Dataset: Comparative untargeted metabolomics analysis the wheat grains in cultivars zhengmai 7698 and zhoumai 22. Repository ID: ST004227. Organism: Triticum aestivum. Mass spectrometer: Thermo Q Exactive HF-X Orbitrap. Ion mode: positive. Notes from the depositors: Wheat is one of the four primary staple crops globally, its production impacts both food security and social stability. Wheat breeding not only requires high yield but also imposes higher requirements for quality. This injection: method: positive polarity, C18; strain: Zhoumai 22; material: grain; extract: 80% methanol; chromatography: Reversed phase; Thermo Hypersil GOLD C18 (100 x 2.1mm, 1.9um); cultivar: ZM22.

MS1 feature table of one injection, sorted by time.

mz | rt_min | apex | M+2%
746.2835 | 8.94 | 4.9e6 | -
149.1325 | 8.94 | 4.8e6 | -
128.1071 | 8.94 | 4.8e6 | -
740.2674 | 8.94 | 4.5e6 | -
163.1481 | 8.94 | 3.9e6 | -
461.2038 | 8.94 | 3.8e6 | -
277.2143 | 8.95 | 2.9e7 | -
604.2919 | 8.95 | 1.9e7 | -
518.2903 | 8.95 | 1.1e7 | -
678.2976 | 8.95 | 8.2e6 | -
385.2437 | 8.95 | 7.9e6 | -
487.2128 | 8.95 | 7.5e6 | -
349.2710 | 8.95 | 6.6e6 | -
529.2797 | 8.95 | 6.1e6 | -
672.2790 | 8.95 | 5.1e6 | -
255.2450 | 8.95 | 5.0e6 | -
455.7770 | 8.95 | 5.0e6 | -
370.2949 | 8.95 | 4.9e6 | -
292.2034 | 8.95 | 4.7e6 | -
434.7539 | 8.95 | 4.6e6 | -
184.0734 | 8.96 | 2.8e7 | -
258.6234 | 8.96 | 1.6e7 | -
590.2443 | 8.96 | 1.5e7 | -
460.2819 | 8.96 | 1.2e7 | -
104.1073 | 8.96 | 1.1e7 | -
473.1975 | 8.96 | 9.6e6 | -
1041.5892 | 8.96 | 8.2e6 | -
1019.6072 | 8.96 | 6.7e6 | -
955.5783 | 8.96 | 6.2e6 | -
999.5413 | 8.96 | 6.0e6 | -
977.5597 | 8.96 | 5.5e6 | -
497.2661 | 8.96 | 5.3e6 | -
221.6188 | 8.96 | 5.2e6 | -
1021.5234 | 8.96 | 4.3e6 | -
558.2951 | 8.97 | 5.9e6 | -
641.2667 | 8.97 | 5.0e6 | -
124.9999 | 8.97 | 3.8e6 | -
280.1486 | 8.98 | 1.1e7 | -
619.2850 | 8.98 | 9.5e6 | -
439.2223 | 8.98 | 5.4e6 | -
649.4493 | 8.98 | 4.8e6 | -
374.3028 | 8.99 | 2.6e7 | -
516.7888 | 8.99 | 1.0e7 | -
1016.6044 | 8.99 | 5.1e6 | -
537.8122 | 9.00 | 1.0e7 | -
1058.6510 | 9.00 | 8.9e6 | -
566.2468 | 9.00 | 8.1e6 | -
1038.5854 | 9.00 | 6.9e6 | -
546.3197 | 9.00 | 4.3e6 | -
522.2821 | 9.01 | 2.8e7 | -
514.2902 | 9.01 | 2.2e7 | -
555.2932 | 9.01 | 2.1e7 | -
536.3104 | 9.01 | 2.0e7 | -
492.3083 | 9.01 | 1.9e7 | -
534.3635 | 9.01 | 1.7e7 | -
561.3012 | 9.01 | 1.4e7 | -
1055.6486 | 9.01 | 1.3e7 | 23
246.2298 | 9.01 | 9.8e6 | -
499.3255 | 9.01 | 9.2e6 | -
778.5352 | 9.01 | 8.4e6 | -
404.7657 | 9.01 | 8.3e6 | -
762.5911 | 9.01 | 7.4e6 | -
756.5532 | 9.01 | 7.1e6 | -
605.4233 | 9.01 | 6.8e6 | -
392.3134 | 9.01 | 5.8e6 | -
254.2602 | 9.01 | 4.9e6 | -
336.3261 | 9.01 | 4.7e6 | -
771.5125 | 9.01 | 4.5e6 | -
1077.6297 | 9.01 | 4.5e6 | -
331.2840 | 9.01 | 4.3e6 | -
623.2710 | 9.02 | 1.2e7 | -
347.1721 | 9.02 | 9.4e6 | -
276.2153 | 9.02 | 9.0e6 | -
561.3971 | 9.02 | 8.3e6 | -
319.2244 | 9.02 | 6.9e6 | -
645.2534 | 9.02 | 4.8e6 | -
553.4709 | 9.02 | 4.7e6 | -
745.3589 | 9.02 | 4.7e6 | -
242.2479 | 9.02 | 1.9e7 | -
264.2298 | 9.02 | 1.0e7 | -
517.3709 | 9.02 | 8.4e6 | -
276.2525 | 9.02 | 5.7e6 | -
590.3210 | 9.02 | 4.5e6 | -
473.3446 | 9.03 | 9.2e6 | -
703.3871 | 9.04 | 2.2e7 | 10
363.2504 | 9.04 | 1.5e7 | -
467.2975 | 9.04 | 1.2e7 | -
393.2726 | 9.04 | 9.3e6 | -
253.2139 | 9.04 | 4.4e6 | -
481.2922 | 9.05 | 4.5e6 | -
404.2765 | 9.05 | 3.8e6 | -
516.2395 | 9.06 | 2.0e7 | -
528.3060 | 9.06 | 1.2e7 | -
506.3248 | 9.06 | 9.0e6 | -
341.2662 | 9.06 | 7.3e6 | -
297.2399 | 9.06 | 7.0e6 | -
671.3604 | 9.06 | 5.1e6 | -
587.5484 | 9.06 | 4.8e6 | -
360.2504 | 9.06 | 4.7e6 | -
335.2556 | 9.07 | 1.3e7 | -
403.3569 | 9.07 | 8.1e6 | -
584.2267 | 9.07 | 6.6e6 | -
371.1626 | 9.07 | 4.6e6 | -
499.1279 | 9.07 | 4.4e6 | -
256.0792 | 9.07 | 4.0e6 | -
611.3912 | 9.08 | 8.2e6 | -
141.0310 | 9.08 | 8.0e6 | -
254.2405 | 9.08 | 5.2e6 | -
476.2746 | 9.09 | 2.4e7 | -
313.2735 | 9.09 | 1.2e7 | -
454.2926 | 9.09 | 1.1e7 | -
163.0131 | 9.09 | 9.7e6 | -
407.1449 | 9.09 | 7.1e6 | -
566.3217 | 9.09 | 6.3e6 | -
411.7696 | 9.09 | 5.8e6 | -
547.2341 | 9.09 | 5.5e6 | -
215.1255 | 9.09 | 4.4e6 | -
111.0208 | 9.09 | 4.3e6 | -
553.2512 | 9.10 | 2.6e7 | 5
421.3438 | 9.10 | 1.6e7 | -
603.3348 | 9.10 | 1.3e7 | -
498.2566 | 9.10 | 7.3e6 | -
413.2660 | 9.10 | 5.2e6 | -
475.1325 | 9.10 | 4.2e6 | -
621.2388 | 9.10 | 3.9e6 | -
451.3544 | 9.11 | 1.6e7 | -
399.3619 | 9.11 | 8.1e6 | -
498.3791 | 9.11 | 6.3e6 | -
430.9136 | 9.11 | 6.2e6 | -
572.2935 | 9.11 | 4.4e6 | -
445.2329 | 9.11 | 4.3e6 | -
295.2244 | 9.12 | 1.6e7 | -
333.2399 | 9.12 | 8.8e6 | -
317.2066 | 9.12 | 7.9e6 | -
429.3727 | 9.12 | 5.1e6 | -
791.4809 | 9.13 | 1.0e7 | -
449.3026 | 9.13 | 5.9e6 | -
769.4985 | 9.14 | 1.4e7 | -
437.2874 | 9.14 | 1.2e7 | -
793.4966 | 9.14 | 7.2e6 | -
362.2460 | 9.14 | 5.6e6 | -
515.3191 | 9.15 | 1.7e7 | -
408.2417 | 9.15 | 9.2e6 | -
294.2405 | 9.15 | 4.1e6 | -
746.2837 | 9.16 | 1.7e7 | -
509.3082 | 9.16 | 1.1e7 | -
299.1981 | 9.16 | 6.0e6 | -
441.2872 | 9.16 | 5.6e6 | -
858.4879 | 9.16 | 4.9e6 | -
875.5575 | 9.16 | 4.4e6 | -
627.2777 | 9.17 | 7.3e6 | -
457.2324 | 9.17 | 7.1e6 | -
606.2969 | 9.17 | 4.8e6 | -
934.1079 | 9.17 | 4.6e6 | -
564.3037 | 9.17 | 4.3e6 | -
321.1799 | 9.17 | 4.1e6 | -
678.2962 | 9.18 | 2.9e7 | -
558.2954 | 9.18 | 2.7e7 | 16
835.9809 | 9.18 | 1.5e7 | -
271.6581 | 9.18 | 1.3e7 | -
1197.6290 | 9.18 | 1.2e7 | 26
869.9747 | 9.18 | 1.0e7 | -
531.3245 | 9.18 | 9.8e6 | -
288.6521 | 9.18 | 9.4e6 | -
461.2037 | 9.18 | 8.9e6 | -
551.3067 | 9.18 | 8.3e6 | -
543.2749 | 9.18 | 7.8e6 | -
1302.9054 | 9.18 | 6.6e6 | -
903.9687 | 9.18 | 6.3e6 | -
543.3641 | 9.18 | 6.2e6 | -
542.5527 | 9.18 | 5.5e6 | -
1325.8993 | 9.18 | 5.5e6 | -
600.2796 | 9.18 | 5.3e6 | -
117.9588 | 9.18 | 5.3e6 | -
663.4655 | 9.18 | 4.5e6 | -
900.9602 | 9.18 | 4.0e6 | -
117.9614 | 9.18 | 3.9e6 | -
542.0781 | 9.18 | 3.9e6 | -
623.4391 | 9.18 | 3.9e6 | -
439.2233 | 9.18 | 3.8e6 | -
135.5804 | 9.18 | 3.8e6 | -
798.9787 | 9.19 | 2.3e7 | -
502.3289 | 9.19 | 2.0e7 | -
1062.1559 | 9.19 | 2.0e7 | -
1095.6483 | 9.19 | 8.5e6 | -
1058.6466 | 9.19 | 8.3e6 | -
1130.1435 | 9.19 | 7.2e6 | -
1321.8202 | 9.19 | 5.7e6 | -
588.3141 | 9.19 | 5.5e6 | -
866.9675 | 9.19 | 4.9e6 | -
1093.1402 | 9.19 | 4.8e6 | -
115.5165 | 9.19 | 4.1e6 | -
135.5773 | 9.19 | 3.8e6 | -
130.0820 | 9.19 | 3.7e6 | -
277.2155 | 9.20 | 8.4e6 | -
411.2863 | 9.20 | 8.0e6 | -
832.9720 | 9.20 | 7.8e6 | -
1279.9167 | 9.20 | 5.6e6 | -
469.3289 | 9.20 | 5.3e6 | -
281.6437 | 9.20 | 4.2e6 | -
